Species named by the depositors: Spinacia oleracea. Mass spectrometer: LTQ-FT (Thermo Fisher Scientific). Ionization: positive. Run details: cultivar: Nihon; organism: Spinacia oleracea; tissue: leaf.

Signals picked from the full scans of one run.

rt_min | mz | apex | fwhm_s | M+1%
19.56 | 456.208 | 1.7e4 | 7 | -
19.56 | 491.176 | 1.5e4 | 7 | -
19.56 | 339.093 | 1.1e4 | 6 | -
19.56 | 665.976 | 9.9e3 | 11 | -
19.56 | 469.354 | 9.1e3 | 56 | -
19.56 | 1140.659 | 8.1e3 | 23 | -
19.56 | 915.589 | 7.9e3 | 13 | -
19.56 | 280.082 | 7.7e3 | 9 | -
19.59 | 609.219 | 2.6e4 | 7 | -
19.59 | 302.124 | 2.4e4 | 9 | -
19.59 | 666.157 | 1.4e4 | 9 | -
19.59 | 665.885 | 1.3e4 | 13 | -
19.59 | 732.773 | 1.1e4 | 17 | -
19.59 | 309.998 | 1.0e4 | 70 | -
19.59 | 812.419 | 8.6e3 | 52 | -
19.62 | 1001.661 | 2.9e4 | 7 | -
19.62 | 691.026 | 2.8e4 | 9 | -
19.62 | 789.733 | 2.2e4 | 5 | -
19.62 | 732.574 | 2.0e4 | 15 | -
19.62 | 732.674 | 1.7e4 | 18 | -
19.62 | 1002.330 | 1.7e4 | 5 | -
19.62 | 394.877 | 1.6e4 | 9 | -
19.62 | 921.357 | 1.6e4 | 7 | -
19.62 | 813.747 | 1.6e4 | 9 | -
19.62 | 502.567 | 1.6e4 | 5 | -
19.62 | 425.249 | 1.5e4 | 5 | -
19.62 | 1007.378 | 1.3e4 | 11 | 154
19.62 | 813.634 | 1.3e4 | 15 | -
19.62 | 359.737 | 1.1e4 | 9 | -
19.62 | 610.811 | 1.1e4 | 18 | -
19.62 | 915.465 | 1.1e4 | 11 | -
19.65 | 732.372 | 1.9e4 | 7 | -
19.65 | 915.214 | 9.8e3 | 7 | -
19.68 | 486.219 | 2.5e4 | 7 | -
19.68 | 610.645 | 2.0e4 | 9 | -
19.68 | 660.169 | 1.6e4 | 7 | -
19.68 | 1019.668 | 1.5e4 | 9 | -
19.68 | 791.800 | 1.3e4 | 6 | -
19.68 | 1025.721 | 1.1e4 | 13 | -
19.68 | 1020.337 | 9.5e3 | 9 | -
